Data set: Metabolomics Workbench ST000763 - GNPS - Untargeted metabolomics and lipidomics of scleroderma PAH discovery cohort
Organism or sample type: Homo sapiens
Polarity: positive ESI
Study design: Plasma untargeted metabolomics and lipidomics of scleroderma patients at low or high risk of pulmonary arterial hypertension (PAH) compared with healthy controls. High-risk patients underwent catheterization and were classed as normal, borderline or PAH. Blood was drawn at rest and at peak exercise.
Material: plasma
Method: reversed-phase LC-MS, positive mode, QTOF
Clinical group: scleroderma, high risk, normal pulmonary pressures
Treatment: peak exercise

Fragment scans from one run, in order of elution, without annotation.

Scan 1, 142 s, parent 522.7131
peak_list:
  88.115: 218
  100.114: 322
  104.106: 175
  139.111: 97
  175.152: 109
  184.076: 868
  195.118: 86
  221.155: 31
  379.085: 120
  405.337: 124
  406.376: 83
  459.223: 44
  469.397: 89
  486.412: 272
  487.319: 91
  487.393: 136
  487.418: 272
  500.801: 230
  501.307: 46
  504.331: 185
  504.422: 999
  505.257: 139
  505.407: 92
  505.426: 393

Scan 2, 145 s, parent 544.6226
peak_list:
  104.108: 238
  105.111: 40
  119.087: 143
  135.077: 38
  146.982: 63
  162.947: 58
  184.075: 62
  236.980: 40
  321.248: 82
  330.194: 36
  331.205: 48
  339.298: 96
  341.295: 36
  341.306: 72
  343.312: 48
  393.277: 39
  473.444: 78
  485.269: 999
  491.460: 51
  506.359: 198
  507.362: 250
  508.366: 44
  509.467: 177
  514.817: 222
  527.333: 365
  527.411: 90
  527.454: 120
  542.632: 91

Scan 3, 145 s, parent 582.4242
peak_list:
  104.107: 21
  184.072: 106
  300.289: 14
  506.361: 73
  524.370: 999
  582.426: 137

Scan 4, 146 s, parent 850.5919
peak_list:
  104.108: 11
  465.234: 124
  487.280: 90
  546.351: 512
  547.345: 5
  568.331: 57
  667.456: 7
  791.442: 9
  791.465: 8
  847.859: 9
  847.898: 11
  850.589: 999

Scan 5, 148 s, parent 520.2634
peak_list:
  129.010: 13
  147.020: 75
  147.035: 11
  165.031: 11
  175.017: 17
  184.079: 18
  223.052: 32
  241.066: 14
  254.978: 14
  321.029: 358
  335.169: 25
  377.091: 981
  433.156: 427
  447.170: 35
  462.376: 12
  467.378: 15
  479.194: 47
  485.407: 18
  503.230: 999
  503.331: 12
  503.416: 22
  520.260: 323

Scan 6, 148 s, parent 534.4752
peak_list:
  83.088: 12
  100.113: 145
  119.087: 15
  120.089: 11
  121.090: 6
  237.172: 8
  239.153: 19
  336.182: 6
  400.212: 7
  427.090: 14
  431.271: 14
  433.154: 31
  435.379: 5
  474.278: 34
  474.316: 7
  534.472: 999

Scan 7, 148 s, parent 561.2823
peak_list:
  59.063: 110
  441.163: 76
  457.333: 6
  479.208: 35
  501.270: 6
  561.286: 999

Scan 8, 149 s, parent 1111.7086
peak_list:
  473.370: 12
  474.287: 12
  475.306: 14
  475.336: 10
  475.371: 71
  487.284: 59
  546.353: 999
  637.296: 12
  659.271: 13
  659.300: 44
  660.298: 16
  661.290: 24
  736.398: 22
  737.401: 84
  1067.618: 12
  1093.613: 12

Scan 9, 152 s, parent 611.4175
peak_list:
  104.106: 8
  163.110: 15
  219.174: 17
  261.227: 25
  266.988: 19
  279.237: 29
  280.232: 35
  295.216: 13
  356.073: 65
  375.327: 22
  485.255: 8
  491.338: 17
  524.367: 26
  558.450: 36
  576.475: 253
  593.367: 37
  594.484: 88
  611.412: 999

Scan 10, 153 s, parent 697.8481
peak_list:
  100.112: 40
  337.022: 14
  393.085: 22
  469.132: 20
  525.174: 67
  581.240: 296
  582.247: 55
  637.304: 999
  638.310: 338
  659.284: 612
  660.288: 17
  697.847: 123

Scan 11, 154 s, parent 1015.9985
peak_list:
  100.113: 39
  581.244: 16
  637.307: 40
  638.310: 33
  639.312: 51
  640.295: 14
  641.319: 10
  656.341: 28
  659.283: 999
  660.292: 29
  736.408: 919
  737.413: 60
  738.415: 16
  738.443: 14
  739.433: 15
  1012.785: 11
  1015.994: 867

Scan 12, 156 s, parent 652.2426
peak_list:
  100.111: 54
  184.069: 41
  184.078: 40
  523.153: 14
  579.198: 102
  579.243: 44
  635.292: 999
  637.311: 46
  637.347: 15
  643.306: 31
  643.331: 61
  644.325: 92
  645.345: 31

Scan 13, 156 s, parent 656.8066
peak_list:
  337.022: 30
  338.024: 16
  339.026: 11
  393.083: 28
  394.091: 21
  395.093: 12
  469.118: 12
  470.125: 13
  471.122: 23
  525.181: 76
  526.183: 36
  527.183: 72
  581.241: 297
  582.245: 93
  583.250: 375
  584.249: 26
  637.303: 797
  638.310: 43
  639.310: 999
  640.310: 98
  648.295: 31
  654.332: 109
  656.808: 209

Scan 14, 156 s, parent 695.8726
peak_list:
  55.057: 10
  59.063: 67
  60.081: 10
  83.083: 15
  100.112: 97
  101.117: 13
  337.028: 14
  393.089: 21
  394.093: 11
  469.121: 16
  525.176: 79
  526.197: 25
  580.535: 27
  581.243: 323
  582.243: 159
  637.303: 999
  638.307: 622
  639.314: 22
  654.331: 252
  654.355: 26
  655.331: 211
  656.271: 29
  657.271: 20
  657.280: 14
  687.295: 19
  695.872: 91

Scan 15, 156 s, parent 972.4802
peak_list:
  525.179: 22
  581.242: 168
  637.304: 999
  638.312: 50
  654.332: 356
  655.332: 17
  972.481: 242

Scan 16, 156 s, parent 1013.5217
peak_list:
  100.114: 28
  525.180: 21
  581.241: 119
  637.305: 999
  638.312: 36
  654.331: 239
  655.339: 11
  736.409: 990
  737.416: 34
  974.933: 49
  1013.522: 307

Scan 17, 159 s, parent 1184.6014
peak_list:
  119.086: 26
  263.128: 14
  307.116: 18
  397.200: 54
  411.180: 29
  531.273: 999
  548.299: 84
  581.242: 11
  637.304: 137
  654.332: 48
  1184.597: 460

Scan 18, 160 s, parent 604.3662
peak_list:
  74.098: 151
  119.086: 26
  307.104: 9
  323.279: 28
  424.141: 11
  440.168: 24
  482.186: 11
  531.250: 50
  531.274: 184
  604.361: 999

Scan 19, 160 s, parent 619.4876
peak_list:
  88.077: 49
  88.113: 97
  89.078: 7
  89.117: 22
  119.086: 46
  120.089: 17
  133.065: 11
  263.128: 18
  264.131: 8
  307.113: 10
  308.117: 8
  337.232: 9
  339.248: 75
  397.202: 12
  398.204: 23
  411.175: 9
  412.184: 14
  531.268: 37
  532.275: 309
  617.411: 8
  619.490: 999

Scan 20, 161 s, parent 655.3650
peak_list:
  337.023: 13
  393.085: 15
  394.091: 10
  525.176: 30
  526.182: 77
  581.240: 66
  582.245: 338
  637.301: 25
  638.306: 999

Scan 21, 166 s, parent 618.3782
peak_list:
  88.077: 143
  88.113: 410
  119.086: 176
  133.065: 45
  235.147: 13
  237.167: 15
  243.102: 21
  263.129: 78
  307.115: 29
  397.203: 120
  411.177: 63
  531.275: 999

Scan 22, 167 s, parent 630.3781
peak_list:
  83.086: 25
  100.113: 350
  119.086: 246
  133.065: 63
  235.148: 23
  243.102: 15
  263.128: 98
  307.117: 51
  397.201: 158
  411.181: 90
  531.274: 999
  630.377: 980

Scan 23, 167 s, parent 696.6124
peak_list:
  59.062: 13
  83.088: 8
  100.113: 150
  281.247: 27
  299.257: 9
  309.277: 6
  317.263: 17
  355.215: 7
  579.490: 17
  581.559: 7
  635.471: 6
  636.460: 50
  694.381: 6
  696.614: 999

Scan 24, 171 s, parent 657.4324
peak_list:
  59.062: 11
  118.120: 5
  359.193: 24
  375.181: 38
  377.195: 38
  528.218: 11
  537.338: 14
  553.235: 11
  583.240: 8
  584.259: 62
  597.184: 11
  597.263: 11
  597.295: 9
  616.172: 33
  639.293: 9
  639.327: 5
  639.396: 5
  640.311: 177
  657.436: 999

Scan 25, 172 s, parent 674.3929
peak_list:
  83.088: 11
  100.113: 173
  144.114: 18
  184.074: 31
  335.169: 15
  377.091: 97
  433.153: 356
  433.343: 8
  532.253: 62
  532.275: 16
  549.026: 26
  554.259: 7
  555.183: 7
  557.441: 33
  561.042: 7
  575.297: 39
  575.343: 22
  575.402: 19
  575.466: 22
  579.075: 11
  612.248: 20
  614.142: 14
  614.184: 135
  614.215: 11
  614.420: 53
  616.173: 100
  616.214: 24
  674.396: 999

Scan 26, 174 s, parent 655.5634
peak_list:
  59.063: 116
  125.107: 10
  337.026: 11
  393.083: 12
  444.347: 27
  525.184: 16
  526.181: 54
  581.241: 50
  582.245: 292
  620.295: 28
  637.310: 20
  638.306: 955
  655.558: 999

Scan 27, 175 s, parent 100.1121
peak_list:
  53.041: 32
  55.058: 999
  83.087: 735
  100.114: 638

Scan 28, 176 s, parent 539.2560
peak_list:
  107.048: 41
  131.052: 12
  131.084: 30
  144.059: 55
  147.077: 13
  159.079: 242
  175.020: 54
  231.072: 35
  231.089: 8
  281.053: 36
  479.197: 82
  483.133: 23
  483.164: 35
  483.191: 59
  522.131: 61
  522.420: 36
  539.258: 999

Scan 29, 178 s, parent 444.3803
peak_list:
  59.063: 360
  83.086: 7
  100.111: 12
  185.118: 16
  235.977: 43
  299.164: 27
  315.179: 56
  324.233: 7
  363.350: 23
  371.181: 15
  384.252: 23
  399.259: 71
  408.401: 16
  409.367: 12
  427.233: 25
  427.251: 16
  427.289: 61
  444.381: 999

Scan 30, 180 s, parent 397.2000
peak_list:
  84.085: 37
  100.116: 80
  119.087: 553
  133.067: 81
  199.109: 28
  256.172: 128
  263.129: 97
  271.176: 99
  397.198: 999

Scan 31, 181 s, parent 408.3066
peak_list:
  81.023: 78
  88.114: 32
  94.028: 87
  100.115: 51
  127.087: 51
  136.070: 79
  149.024: 491
  167.035: 94
  171.112: 15
  178.122: 75
  192.140: 78
  195.121: 204
  206.158: 65
  221.170: 319
  221.189: 50
  222.175: 17
  222.186: 50
  248.160: 35
  250.180: 543
  266.176: 202
  307.170: 59
  362.305: 160
  391.280: 518
  391.336: 145
  391.352: 56
  406.287: 34
  406.307: 68
  408.307: 999

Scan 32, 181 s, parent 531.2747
peak_list:
  91.056: 7
  111.045: 7
  115.054: 5
  117.073: 8
  119.086: 492
  129.053: 8
  133.065: 91
  135.081: 12
  157.102: 6
  199.111: 8
  217.123: 7
  235.149: 27
  237.161: 12
  243.104: 20
  247.128: 5
  261.112: 12
  263.129: 80
  277.105: 5
  307.118: 44
  397.200: 104
  411.180: 54
  529.577: 7
  531.274: 999

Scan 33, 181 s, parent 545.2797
peak_list:
  119.081: 19
  131.026: 11
  144.944: 14
  165.029: 25
  183.041: 169
  229.003: 344
  361.093: 34
  379.111: 98
  435.170: 999
  545.283: 465

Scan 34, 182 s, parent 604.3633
peak_list:
  74.098: 203
  119.084: 6
  411.183: 35
  531.273: 254
  544.198: 40
  544.378: 27
  587.322: 357
  604.365: 999

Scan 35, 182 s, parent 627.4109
peak_list:
  167.069: 24
  168.074: 48
  203.146: 23
  219.173: 999
  433.356: 29
  434.369: 177
  463.152: 15
  505.169: 15
  565.331: 22
  565.380: 16
  610.405: 270
  627.411: 670

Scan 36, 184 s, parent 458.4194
peak_list:
  100.113: 630
  127.962: 53
  133.089: 72
  138.026: 44
  145.973: 38
  205.996: 108
  263.237: 46
  281.252: 99
  299.267: 81
  324.170: 101
  324.196: 205
  327.283: 144
  327.294: 119
  336.181: 120
  338.202: 999
  398.228: 249
  398.258: 368
  398.299: 75
  399.255: 37
  405.377: 57
  423.386: 376
  440.244: 432
  441.262: 59
  441.284: 59
  441.306: 59
  441.320: 39
  441.397: 328
  458.420: 822

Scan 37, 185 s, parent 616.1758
peak_list:
  100.113: 6
  281.251: 6
  282.242: 6
  317.266: 5
  318.271: 11
  496.200: 9
  498.160: 7
  498.292: 13
  543.120: 7
  556.196: 9
  557.163: 102
  598.526: 9
  599.514: 10
  616.177: 999

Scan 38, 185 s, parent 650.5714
peak_list:
  83.093: 18
  100.112: 264
  184.070: 208
  219.179: 29
  306.175: 34
  323.236: 27
  324.218: 41
  324.237: 86
  352.176: 92
  367.278: 126
  367.293: 38
  368.288: 28
  370.185: 227
  370.203: 66
  432.253: 31
  506.314: 44
  533.453: 57
  551.417: 23
  554.378: 46
  569.477: 23
  590.417: 255
  592.483: 24
  609.499: 24
  609.520: 36
  615.497: 49
  633.472: 74
  633.493: 74
  650.569: 999

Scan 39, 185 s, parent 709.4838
peak_list:
  184.072: 322
  185.081: 28
  307.253: 84
  309.209: 36
  323.216: 62
  323.226: 452
  324.228: 339
  328.306: 25
  347.304: 51
  364.774: 39
  365.332: 127
  367.287: 26
  424.333: 57
  607.508: 232
  608.501: 999
  649.211: 35
  649.311: 70
  649.407: 58
  649.446: 129
  649.472: 53
  651.381: 164
  651.420: 53
  651.547: 35
  667.521: 36
  668.516: 344
  673.524: 256
  691.475: 72
  707.190: 110

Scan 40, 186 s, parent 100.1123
peak_list:
  53.042: 47
  55.058: 999
  83.088: 701
  100.115: 597

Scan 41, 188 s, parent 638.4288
peak_list:
  59.063: 127
  363.168: 8
  393.081: 6
  419.244: 5
  475.277: 7
  578.350: 7
  582.227: 50
  593.360: 42
  621.298: 27
  621.318: 45
  621.502: 27
  638.426: 999

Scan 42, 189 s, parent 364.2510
peak_list:
  58.074: 50
  71.087: 18
  82.073: 20
  83.087: 27
  84.084: 47
  86.105: 23
  97.104: 24
  110.104: 51
  127.088: 25
  139.076: 38
  151.101: 20
  253.259: 82
  254.249: 95
  255.259: 208
  265.167: 27
  273.262: 45
  281.176: 46
  323.228: 972
  327.284: 59
  327.299: 29
  329.297: 999
  329.325: 49
  341.239: 50
  346.292: 51
  347.054: 41
  347.188: 41
  347.272: 20
  347.305: 668

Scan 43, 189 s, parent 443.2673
peak_list:
  309.209: 418
  323.225: 999
  341.235: 31
  383.247: 211

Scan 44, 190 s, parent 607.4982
peak_list:
  165.093: 87
  323.224: 999
  341.241: 17
  431.387: 214
  590.494: 20
  607.494: 733

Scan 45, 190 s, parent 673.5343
peak_list:
  315.225: 13
  329.242: 999
  367.281: 161
  389.264: 44
  613.502: 63
  673.530: 478

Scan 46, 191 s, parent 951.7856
peak_list:
  309.209: 37
  323.225: 34
  607.500: 70
  667.518: 999
  891.762: 55
  951.793: 236

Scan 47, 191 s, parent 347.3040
peak_list:
  57.079: 63
  81.071: 100
  97.102: 27
  98.985: 277
  123.121: 31
  177.994: 111
  289.160: 95
  312.140: 147
  313.041: 49
  329.298: 999
  330.016: 480
  347.302: 793

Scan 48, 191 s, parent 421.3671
peak_list:
  84.081: 12
  113.000: 59
  133.067: 8
  143.153: 9
  146.979: 6
  169.025: 205
  186.083: 7
  218.040: 10
  239.107: 8
  253.248: 11
  257.003: 8
  282.013: 9
  285.961: 12
  314.002: 9
  321.148: 18
  322.196: 25
  326.054: 6
  330.163: 40
  338.189: 9
  338.203: 19
  339.205: 56
  362.221: 20
  379.227: 7
  380.214: 10
  380.240: 15
  403.351: 10
  404.237: 38
  421.363: 999

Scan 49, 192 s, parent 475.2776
peak_list:
  85.095: 5
  148.998: 96
  307.113: 62
  327.290: 108
  338.198: 45
  363.163: 10
  415.261: 17
  419.251: 17
  475.278: 999

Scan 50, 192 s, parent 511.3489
peak_list:
  59.064: 999
  80.948: 115
  100.112: 160
  184.076: 238
  347.245: 653
  368.293: 398

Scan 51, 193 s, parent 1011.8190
peak_list:
  309.222: 10
  621.491: 8
  667.519: 780
  667.548: 14
  727.375: 35
  727.396: 9
  727.529: 41
  727.560: 44
  951.619: 559
  951.700: 60
  951.770: 10
  1011.814: 999
